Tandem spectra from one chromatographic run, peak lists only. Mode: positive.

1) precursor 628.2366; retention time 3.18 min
181.051=100.0
182.052=16.7
229.085=13.3
233.077=12.1
313.148=12.1
331.156=27.4
373.122=13.8
435.087=19.5
598.234=34.2
628.234=28.5

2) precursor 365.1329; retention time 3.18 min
95.048=1.9
127.076=2.1
177.010=2.6
181.046=2.1
193.108=2.7
221.080=2.1
233.072=2.3
243.105=2.3
247.092=2.7
365.136=100.0

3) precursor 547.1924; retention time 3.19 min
233.079=15.4
337.105=100.0
338.106=18.9
339.110=2.8

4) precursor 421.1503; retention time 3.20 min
105.031=28.4
129.017=16.9
149.060=21.3
229.078=26.6
233.081=12.2
247.081=33.1
256.045=11.6
323.023=11.6
339.134=13.4
421.153=100.0

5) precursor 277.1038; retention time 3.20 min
85.095=9.8
123.085=9.5
144.988=10.7
170.076=9.5
191.098=10.1
204.087=9.8
221.118=9.2
246.159=14.2
261.108=10.4
277.106=100.0

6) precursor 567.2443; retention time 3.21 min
181.049=100.0
182.057=14.0
199.061=7.7
207.139=8.3
225.148=3.9
233.120=4.3
251.162=38.0
252.162=9.1
337.104=33.9
343.100=24.0

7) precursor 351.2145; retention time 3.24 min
105.034=3.3
133.879=3.7
235.091=7.1
286.115=3.3
293.146=4.2
327.038=4.5
331.184=4.2
349.162=10.3
349.198=11.6
351.212=100.0

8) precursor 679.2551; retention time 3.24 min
243.100=5.8
337.106=75.7
337.185=5.0
338.112=16.7
365.058=5.2
365.133=100.0
365.196=13.0
366.142=33.7
367.144=7.4
367.198=6.9

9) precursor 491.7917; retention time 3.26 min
89.059=70.4
133.083=100.0
144.077=53.7
188.107=71.3
210.116=49.1
221.103=45.4
232.126=55.6
472.290=66.7
483.280=86.1
483.785=58.3

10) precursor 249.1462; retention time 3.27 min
105.032=6.9
185.130=4.2
187.061=4.1
189.133=3.8
191.110=4.1
197.015=5.9
198.000=3.6
209.065=4.0
215.021=4.6
249.148=100.0

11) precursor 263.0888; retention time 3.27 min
95.048=9.9
163.081=10.2
187.135=13.3
190.969=9.9
215.031=10.5
233.203=11.5
247.025=9.9
250.054=12.1
261.109=17.3
263.092=100.0

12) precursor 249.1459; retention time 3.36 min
105.033=6.3
124.053=7.1
147.046=6.1
173.132=5.8
175.131=5.8
179.987=6.6
215.027=6.8
230.055=5.6
230.120=5.3
249.146=100.0

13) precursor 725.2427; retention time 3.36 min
181.048=13.5
182.051=7.8
189.092=5.9
277.149=5.5
337.110=11.5
345.100=6.2
409.227=6.1
421.192=5.6
722.228=7.8
725.238=100.0

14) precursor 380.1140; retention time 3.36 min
141.025=42.1
151.117=44.7
163.076=61.8
165.090=43.4
181.023=56.6
181.081=42.1
223.086=43.4
226.082=46.0
277.105=100.0
378.189=61.8

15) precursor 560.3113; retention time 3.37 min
89.059=12.5
133.088=8.7
254.146=7.2
337.106=12.7
549.322=8.0
549.825=8.6
557.299=7.3
557.822=15.0
558.329=6.9
560.309=100.0

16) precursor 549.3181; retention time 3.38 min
89.061=7.1
133.084=5.1
177.110=6.6
210.114=6.9
221.133=4.0
232.122=5.3
233.080=12.9
337.051=4.2
337.105=100.0
338.108=17.5

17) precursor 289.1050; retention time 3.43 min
85.066=5.9
109.103=15.3
123.077=7.0
137.096=10.4
215.129=9.1
225.093=10.6
231.061=10.6
258.119=7.9
271.156=6.2
289.108=100.0

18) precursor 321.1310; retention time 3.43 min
184.076=5.5
195.095=5.3
205.076=5.6
237.057=6.4
247.090=5.0
267.136=5.0
274.102=5.0
303.266=6.1
311.915=5.1
321.130=100.0

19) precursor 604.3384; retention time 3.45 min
89.059=9.8
163.077=7.3
177.115=6.1
289.107=16.8
337.098=6.5
593.337=5.6
601.331=10.4
601.860=22.1
602.358=18.7
604.335=100.0

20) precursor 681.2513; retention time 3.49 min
337.105=56.6
338.100=7.2
339.115=4.2
365.137=100.0
366.139=24.6
367.143=4.1
367.202=6.7
633.232=7.0
656.853=6.0
681.254=15.2

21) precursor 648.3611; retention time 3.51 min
89.062=2.7
149.061=3.8
151.037=2.7
331.145=3.5
335.185=3.6
337.105=100.0
338.109=16.6
637.884=3.2
645.883=6.1
648.364=17.1

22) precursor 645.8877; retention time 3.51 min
89.062=18.7
133.084=13.3
151.037=13.3
175.099=13.0
210.122=13.3
331.148=14.5
335.183=16.6
337.106=100.0
407.064=12.6
645.887=38.5

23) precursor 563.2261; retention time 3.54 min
133.084=5.8
233.081=5.5
246.176=5.0
249.112=26.9
249.145=11.8
251.173=5.5
337.103=100.0
337.172=6.2
338.106=7.4
451.671=4.7

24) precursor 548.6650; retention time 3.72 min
89.058=4.9
115.962=13.0
133.084=9.2
133.967=5.2
177.114=4.8
233.081=11.8
335.188=8.5
337.103=100.0
338.102=15.9
423.045=4.6

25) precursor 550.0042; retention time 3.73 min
177.112=12.9
181.050=14.0
211.168=6.9
233.078=24.8
251.162=4.6
337.106=100.0
338.111=13.5
339.115=7.9
526.987=6.0
528.494=5.3

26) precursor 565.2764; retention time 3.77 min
136.009=5.9
251.166=16.1
313.146=4.8
335.187=6.7
337.036=5.6
337.105=100.0
338.107=29.3
407.072=5.0
525.518=6.1
545.665=4.3

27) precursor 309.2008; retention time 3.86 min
105.031=67.5
123.078=47.0
145.104=57.9
163.079=72.3
163.113=57.9
197.003=48.2
215.022=45.8
249.106=48.2
273.192=59.1
307.185=100.0

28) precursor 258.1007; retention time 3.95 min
105.033=25.9
160.994=12.4
163.075=14.3
164.080=16.6
179.002=23.8
197.013=43.7
197.082=21.2
209.065=12.6
215.021=31.7
258.102=100.0

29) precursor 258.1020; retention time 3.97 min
105.034=14.5
160.992=14.5
163.076=11.8
164.078=12.9
179.003=15.9
197.012=36.0
197.082=20.2
206.088=11.8
215.024=56.3
258.102=100.0

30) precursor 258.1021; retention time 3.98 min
105.032=17.3
106.036=5.8
163.075=12.0
164.078=11.6
179.000=13.5
197.011=24.7
197.082=10.8
206.089=13.6
215.024=38.2
258.103=100.0

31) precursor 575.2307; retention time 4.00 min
261.109=67.9
262.112=10.4
263.119=2.2
335.180=2.1
337.104=100.0
338.108=22.3
339.113=3.2

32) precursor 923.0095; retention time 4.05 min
247.933=13.0
319.934=7.3
321.931=12.3
453.952=8.1
545.956=8.1
565.965=18.0
677.975=38.0
789.990=62.0
790.997=9.9
923.015=100.0

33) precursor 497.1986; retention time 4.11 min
115.056=12.2
133.106=8.6
197.034=8.4
257.124=13.4
259.094=100.0
260.091=9.2
261.110=94.4
261.180=7.4
276.180=7.2
497.204=70.8

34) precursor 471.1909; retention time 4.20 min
119.093=7.3
209.054=8.5
227.058=8.6
227.126=8.1
245.069=29.0
261.105=8.6
263.060=8.6
283.090=8.3
301.093=12.6
471.191=100.0

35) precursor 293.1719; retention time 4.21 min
105.034=21.4
123.042=46.2
133.107=10.1
160.996=12.5
183.098=51.4
216.068=11.3
235.132=58.1
244.004=13.5
291.167=13.8
293.175=100.0

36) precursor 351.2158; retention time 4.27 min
108.054=5.0
164.068=5.2
203.111=5.2
218.190=4.6
254.047=5.2
257.071=8.6
259.082=7.3
265.088=5.7
349.199=21.6
351.212=100.0

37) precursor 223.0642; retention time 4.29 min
149.099=22.4
178.972=23.1
178.997=27.6
191.000=83.6
201.080=23.9
201.922=23.9
207.033=60.4
209.001=36.6
216.065=28.4
223.064=100.0

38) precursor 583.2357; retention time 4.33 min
95.051=14.5
143.087=15.2
184.077=10.4
252.101=11.7
332.105=12.0
337.186=9.7
523.218=13.1
524.222=17.5
581.350=11.5
583.236=100.0

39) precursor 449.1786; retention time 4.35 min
183.098=4.6
245.138=5.9
313.129=5.3
333.092=4.2
400.337=4.1
429.234=5.0
431.240=5.2
447.221=4.7
447.255=7.8
449.180=100.0

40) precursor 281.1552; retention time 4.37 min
165.069=11.6
183.082=10.9
195.084=11.3
197.061=27.4
199.081=11.3
211.075=47.5
213.096=14.3
225.090=17.6
226.100=14.8
281.151=100.0

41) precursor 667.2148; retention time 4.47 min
227.133=2.3
261.112=2.9
337.105=56.8
338.111=8.4
353.018=2.2
353.100=100.0
354.105=13.2
355.111=4.1

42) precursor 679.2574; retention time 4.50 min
209.081=4.7
337.106=71.0
338.112=8.8
363.186=4.3
365.096=5.9
365.136=100.0
365.195=5.5
366.139=21.9
367.142=5.5
597.944=4.6

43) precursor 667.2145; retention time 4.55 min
287.166=5.7
335.218=9.4
337.042=8.4
337.106=100.0
338.108=18.0
353.036=4.6
353.102=70.0
354.100=15.2
549.229=6.6
609.250=8.5

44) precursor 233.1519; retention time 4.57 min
122.075=23.5
146.106=20.9
150.946=17.4
174.874=19.1
191.081=19.1
195.005=25.2
213.110=24.3
217.096=26.1
218.073=16.5
233.149=100.0

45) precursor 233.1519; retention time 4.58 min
117.069=8.6
155.994=7.0
197.014=9.0
201.222=9.7
209.069=13.8
210.072=6.6
211.047=7.3
215.022=11.2
217.105=9.2
233.150=100.0

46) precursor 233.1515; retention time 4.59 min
81.070=6.1
105.030=11.8
125.070=4.7
133.102=4.7
141.129=4.9
142.036=4.7
147.032=4.9
209.061=6.9
231.056=4.4
233.153=100.0

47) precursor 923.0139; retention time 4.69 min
245.938=8.2
247.932=16.4
321.929=15.2
453.947=10.6
565.961=27.0
677.977=39.4
678.972=7.9
789.990=63.6
790.996=9.7
923.015=100.0

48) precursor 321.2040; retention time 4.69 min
99.086=7.8
146.075=8.0
185.120=6.8
188.088=9.4
218.125=7.3
261.114=6.6
303.235=8.0
319.185=42.5
319.260=6.4
321.203=100.0

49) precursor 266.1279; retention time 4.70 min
154.004=34.0
163.008=35.4
173.081=17.5
182.037=61.2
191.039=75.2
208.999=21.3
210.067=100.0
219.057=53.3
237.062=29.6
247.050=17.5

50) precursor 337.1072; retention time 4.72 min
168.928=0.7
183.775=0.9
207.046=0.9
225.072=0.9
234.223=0.6
294.130=0.6
304.039=0.6
318.217=0.7
335.220=15.8
337.104=100.0

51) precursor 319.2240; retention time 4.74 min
105.044=7.0
113.061=9.6
143.988=7.9
149.061=13.1
182.019=9.0
215.139=7.3
223.096=7.6
263.066=8.2
282.030=10.8
319.226=100.0

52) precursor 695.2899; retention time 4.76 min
196.122=12.1
323.195=11.7
337.106=20.2
365.148=14.0
379.215=13.0
385.152=13.0
439.200=11.4
475.231=11.4
635.254=17.6
695.294=100.0

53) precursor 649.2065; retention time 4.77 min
335.089=10.3
335.222=2.9
336.088=2.6
337.105=100.0
338.109=17.8
339.113=2.1
401.215=2.0

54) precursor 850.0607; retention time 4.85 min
319.932=10.4
333.191=5.6
371.207=5.8
406.682=5.5
563.964=5.9
676.981=6.7
697.071=5.5
807.911=7.8
807.998=100.0
808.997=18.8

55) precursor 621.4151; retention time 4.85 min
110.080=6.9
223.940=7.0
307.096=100.0
308.100=8.1
337.108=22.7
371.100=6.5
415.235=6.7
567.316=7.4
574.066=8.8
621.416=64.5

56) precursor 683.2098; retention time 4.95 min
195.066=4.6
217.045=11.5
337.106=100.0
337.238=4.6
338.108=21.6
365.134=21.5
366.144=13.3
369.095=40.0
370.092=6.5
681.339=9.2

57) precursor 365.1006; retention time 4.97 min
105.033=2.3
119.091=2.7
181.048=2.9
205.118=3.4
215.026=2.5
223.913=2.3
248.743=2.7
265.165=2.7
363.214=3.7
365.100=100.0

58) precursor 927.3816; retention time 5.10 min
247.934=7.5
365.213=6.2
565.963=7.0
678.982=7.4
791.000=8.6
867.356=11.6
923.014=100.0
924.016=27.6
925.009=5.3
927.382=41.6

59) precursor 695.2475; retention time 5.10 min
146.074=3.2
265.107=3.5
319.678=3.5
337.108=21.9
338.114=4.8
381.129=100.0
382.095=5.4
382.136=22.2
383.138=5.9
523.016=3.7

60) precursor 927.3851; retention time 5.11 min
678.978=7.2
790.992=6.4
791.999=5.9
807.336=5.2
867.356=5.7
868.378=3.8
923.011=100.0
924.015=40.9
925.016=10.0
927.382=47.2

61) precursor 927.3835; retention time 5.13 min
247.933=5.8
678.980=7.7
790.996=7.5
791.990=8.6
867.363=12.6
922.935=5.5
923.012=100.0
924.015=47.2
925.014=7.4
927.383=50.7

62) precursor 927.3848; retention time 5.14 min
247.933=6.0
322.931=3.6
789.997=4.3
791.001=4.3
867.354=8.5
868.372=5.8
923.015=100.0
924.018=34.8
925.023=5.1
927.383=39.0

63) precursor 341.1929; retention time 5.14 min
105.035=34.0
161.093=10.1
163.037=25.4
163.077=100.0
209.179=11.2
285.074=13.6
290.149=10.7
339.112=39.4
339.265=8.9
341.191=94.4

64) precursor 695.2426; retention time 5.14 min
337.107=39.9
338.108=9.3
341.190=8.1
381.131=100.0
382.052=3.8
382.132=30.6
395.174=3.7
519.311=4.2
689.385=3.9
693.446=4.3

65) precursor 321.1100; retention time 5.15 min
155.033=3.8
210.122=3.7
217.144=4.0
223.134=4.5
250.146=4.1
270.107=4.7
282.167=4.0
319.184=4.5
319.305=6.2
321.112=100.0

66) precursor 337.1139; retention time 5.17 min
111.082=4.6
222.159=4.2
241.164=4.0
266.106=4.5
287.040=3.2
293.031=3.2
335.149=3.8
335.219=100.0

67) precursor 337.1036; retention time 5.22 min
164.031=0.8
197.018=1.0
213.270=0.8
290.079=0.7
313.212=0.7
316.127=0.7
321.188=0.7
335.153=0.7
335.220=14.1
337.105=100.0

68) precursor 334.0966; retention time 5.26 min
105.034=9.5
149.060=100.0
150.063=14.0
197.013=2.3
215.023=3.3
334.097=18.5

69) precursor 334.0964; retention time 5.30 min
105.033=11.0
149.060=100.0
150.063=13.7
197.012=3.4
215.023=3.8
334.097=25.9

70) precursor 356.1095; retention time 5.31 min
105.033=17.4
149.060=100.0
150.065=2.5
179.003=3.9
197.016=3.1
215.023=6.3
217.063=3.3
311.085=7.4
312.081=2.6
356.109=37.5

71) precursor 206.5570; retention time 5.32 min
95.049=4.6
105.033=100.0
124.089=4.4
148.083=5.2
165.114=8.0
166.098=8.2
179.004=29.4
195.048=9.3
197.012=29.7
204.056=13.5

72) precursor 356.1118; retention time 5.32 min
83.088=7.0
97.067=6.2
105.035=25.2
149.059=100.0
163.077=9.0
181.000=6.2
197.012=22.0
237.772=8.3
339.248=8.1
356.108=17.5

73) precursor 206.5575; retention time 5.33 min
105.034=100.0
106.036=17.1
148.086=7.2
150.984=12.6
179.001=7.6
195.011=4.8
195.049=16.7
196.058=4.3
197.013=22.0
204.044=7.0

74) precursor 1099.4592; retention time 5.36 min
169.101=5.5
220.137=6.0
469.053=6.9
720.632=6.1
859.382=7.8
919.400=7.1
979.428=6.0
1039.469=8.8
1095.501=6.0
1099.458=100.0

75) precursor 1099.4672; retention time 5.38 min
131.083=8.0
143.086=5.1
181.102=5.8
679.314=6.5
737.436=5.8
799.348=8.2
1039.418=6.6
1039.477=11.1
1048.333=7.5
1099.458=100.0

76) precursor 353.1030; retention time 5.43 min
97.104=3.3
121.032=4.0
149.094=4.4
149.133=4.1
161.135=5.2
233.078=100.0
234.083=13.9
243.207=4.7
261.224=7.9
353.098=66.7

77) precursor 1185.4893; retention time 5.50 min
206.109=4.1
503.298=4.8
685.360=4.5
1065.468=8.1
1066.471=4.9
1125.472=17.0
1125.552=6.8
1126.477=4.8
1127.488=5.2
1185.486=100.0

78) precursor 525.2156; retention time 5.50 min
147.116=25.6
163.052=29.7
261.109=38.0
262.105=28.1
301.111=30.6
305.103=100.0
383.241=45.4
409.132=46.3
491.380=31.4
499.496=46.3

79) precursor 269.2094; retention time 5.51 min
83.050=11.0
85.066=16.6
135.114=9.0
140.085=10.0
151.149=10.3
195.140=9.6
221.066=10.6
251.200=12.0
265.062=11.0
269.209=100.0

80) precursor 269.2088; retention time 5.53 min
95.089=75.0
99.082=46.4
128.989=48.2
133.016=53.6
212.083=57.1
228.977=58.9
231.107=62.5
251.200=100.0
266.001=87.5
267.158=67.9

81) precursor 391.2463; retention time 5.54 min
105.032=11.0
149.003=9.6
149.024=34.1
167.037=9.4
195.067=12.9
279.105=10.5
359.222=13.7
389.198=9.1
389.247=11.0
391.248=100.0

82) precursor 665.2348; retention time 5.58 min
337.105=88.5
338.112=21.7
339.108=2.4
351.121=100.0
352.125=28.8
353.136=2.6

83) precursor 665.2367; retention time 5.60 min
221.141=2.4
337.105=90.8
338.107=13.1
339.106=5.3
351.121=100.0
352.126=17.6
353.126=3.2
663.337=2.1

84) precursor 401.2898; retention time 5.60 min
129.017=2.9
149.057=2.1
157.015=1.9
163.077=2.3
171.064=2.0
185.087=6.7
189.112=1.9
259.157=4.0
345.141=2.0
401.289=100.0

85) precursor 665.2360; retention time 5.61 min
337.105=77.1
338.109=24.3
339.108=2.4
351.122=100.0
352.126=26.8
353.078=2.1
353.128=2.2
425.217=2.4
663.427=3.7

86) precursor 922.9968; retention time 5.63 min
247.934=22.8
250.912=15.2
319.936=14.7
321.929=29.6
453.952=14.4
545.957=13.8
565.961=33.8
677.978=63.6
789.991=100.0
790.994=17.5

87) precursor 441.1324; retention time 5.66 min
81.070=7.9
133.091=8.2
141.057=8.7
170.948=9.3
292.988=11.8
344.862=10.4
365.026=8.7
369.240=9.9
399.084=11.0
441.131=100.0

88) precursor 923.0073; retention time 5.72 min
247.934=15.9
321.931=17.5
341.934=9.9
453.949=12.0
565.961=22.7
657.971=10.4
677.976=43.3
789.989=64.8
790.993=15.5
923.012=100.0

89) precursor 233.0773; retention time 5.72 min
105.040=16.5
116.007=9.6
149.012=6.1
175.036=9.6
194.117=4.9
206.046=7.5
209.074=10.4
218.078=7.2
231.092=5.2
233.081=100.0

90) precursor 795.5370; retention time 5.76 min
133.072=5.0
173.094=5.0
267.150=5.6
268.140=4.7
323.335=4.7
481.234=6.2
601.951=5.1
609.037=5.5
793.510=5.2
795.544=100.0

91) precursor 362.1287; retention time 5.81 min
105.033=27.5
163.076=100.0
164.079=14.8
215.021=2.3
362.127=11.2

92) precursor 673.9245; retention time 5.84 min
163.076=11.3
221.124=6.5
315.124=6.8
333.202=5.6
337.103=100.0
365.136=96.2
366.146=7.2
479.068=5.5
480.114=7.1
673.925=10.4

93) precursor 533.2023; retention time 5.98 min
105.034=10.2
163.075=22.9
197.013=4.3
215.024=3.9
301.109=4.0
362.128=100.0
363.131=9.4
399.108=8.1
503.138=12.0
521.148=4.7

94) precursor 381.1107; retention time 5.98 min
154.131=5.6
163.082=11.2
173.108=6.1
193.123=8.1
247.256=10.2
289.261=6.9
293.188=7.6
295.030=5.6
376.387=6.1
381.112=100.0

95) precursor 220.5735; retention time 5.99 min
105.033=100.0
149.137=7.2
150.981=11.2
163.077=21.5
179.002=20.1
197.012=36.3
209.023=10.7
209.066=33.4
215.027=16.7
218.068=16.7

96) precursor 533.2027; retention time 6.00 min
105.034=8.4
163.075=18.6
197.012=5.4
215.023=4.3
362.128=100.0
363.131=14.3
399.113=9.9
503.139=16.8
504.140=5.5
521.149=5.8

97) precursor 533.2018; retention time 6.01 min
105.034=6.8
163.076=14.0
215.023=3.6
301.110=5.7
362.128=100.0
363.131=9.4
399.112=7.3
503.137=11.1
504.144=3.8
521.149=5.1

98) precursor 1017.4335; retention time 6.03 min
365.141=17.3
497.083=7.4
553.251=7.9
675.290=100.0
676.294=36.3
677.280=17.7
693.304=14.1
1013.606=19.1
1014.113=16.7
1017.431=17.0

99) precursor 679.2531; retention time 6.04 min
89.059=2.3
124.082=2.3
133.087=4.4
177.113=2.1
337.106=29.6
338.109=6.8
365.136=100.0
366.139=25.6
367.141=2.9

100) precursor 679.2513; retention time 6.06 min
89.061=2.8
133.085=4.1
177.111=2.9
337.105=37.3
338.109=7.6
365.136=100.0
366.140=20.7
367.143=2.9

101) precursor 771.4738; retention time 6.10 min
89.059=9.0
133.086=12.7
177.112=9.1
221.140=5.0
291.232=6.2
760.475=5.0
760.969=5.0
768.985=60.1
769.487=54.9
771.463=100.0

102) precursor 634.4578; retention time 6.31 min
89.060=27.8
133.085=22.8
247.206=11.9
291.205=8.0
337.105=100.0
338.112=13.0
553.308=7.9
617.422=7.9
632.663=7.4
634.456=97.0

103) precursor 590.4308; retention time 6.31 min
89.060=21.3
133.084=23.3
177.117=21.0
247.207=23.1
291.239=14.2
447.256=13.4
573.398=36.8
574.408=17.6
588.353=13.1
590.425=100.0

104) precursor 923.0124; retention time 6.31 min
247.932=16.1
250.911=8.5
321.930=16.8
453.953=9.9
565.961=25.1
657.966=9.0
677.975=45.1
789.991=54.4
790.995=11.8
923.014=100.0

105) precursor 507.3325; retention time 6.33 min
85.103=2.7
89.064=3.6
121.065=3.7
133.086=3.4
142.061=2.6
155.096=3.1
177.115=3.7
188.102=2.3
505.318=3.7
507.328=100.0

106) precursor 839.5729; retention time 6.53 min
89.060=0.8
133.087=0.7
818.602=0.7
835.620=4.3
836.615=3.2
837.624=0.6
839.571=100.0

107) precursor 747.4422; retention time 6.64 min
179.069=3.7
259.037=3.9
315.097=3.2
389.169=6.6
445.233=100.0
446.237=21.0
447.240=3.8

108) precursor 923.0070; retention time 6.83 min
229.922=8.0
245.936=7.1
247.934=18.8
250.913=8.3
321.928=20.8
453.950=9.5
565.964=20.5
677.974=35.9
789.989=61.3
923.013=100.0

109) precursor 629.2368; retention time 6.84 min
89.058=5.0
177.118=4.3
261.112=11.0
325.199=6.5
337.109=9.3
338.107=12.1
409.128=14.8
507.208=5.5
611.465=5.0
629.235=100.0

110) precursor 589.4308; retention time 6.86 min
101.067=2.1
113.104=3.5
135.119=2.1
145.050=2.0
149.098=1.9
164.929=3.4
313.131=1.9
587.427=5.0
587.691=2.2
589.428=100.0

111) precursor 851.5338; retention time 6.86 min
89.060=6.0
133.085=12.5
675.992=11.2
805.539=11.7
807.995=100.0
808.998=29.8
847.574=8.3
848.625=21.1
849.625=6.4
851.534=64.5

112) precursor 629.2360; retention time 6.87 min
89.059=4.3
243.100=5.0
261.108=14.2
337.107=10.1
338.105=5.6
409.131=19.4
410.131=5.1
507.200=9.4
611.476=6.3
629.237=100.0

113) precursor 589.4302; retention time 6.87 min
105.071=3.2
164.924=3.5
191.095=2.9
337.104=4.8
363.299=3.0
409.345=3.5
586.469=3.0
587.374=4.7
587.414=3.4
589.428=100.0

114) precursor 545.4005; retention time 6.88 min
123.042=2.0
167.067=2.2
177.090=2.0
229.197=2.5
317.217=2.5
350.875=2.3
373.230=2.7
543.326=2.6
543.395=2.6
545.401=100.0

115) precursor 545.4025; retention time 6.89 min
113.057=2.3
117.086=2.3
142.945=2.3
211.068=2.4
242.287=2.5
263.164=3.0
337.107=4.5
526.377=2.4
543.327=3.6
545.400=100.0

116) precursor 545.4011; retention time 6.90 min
131.084=1.8
187.127=2.4
191.180=2.1
233.119=2.1
291.300=2.5
307.266=2.0
337.106=2.8
338.116=2.7
396.720=1.9
545.402=100.0

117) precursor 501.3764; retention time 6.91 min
141.096=2.1
166.099=1.7
170.978=1.7
175.099=3.0
188.104=2.4
296.812=2.1
386.198=1.9
440.968=2.2
499.377=14.1
501.377=100.0

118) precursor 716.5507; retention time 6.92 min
85.098=18.6
89.057=29.9
125.106=24.9
177.117=18.1
297.139=19.8
374.761=19.2
378.159=19.2
699.523=32.2
714.409=33.9
716.546=100.0

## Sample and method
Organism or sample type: Homo sapiens
Instrument: maXis
Material: feces
Data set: Danone fermentation study
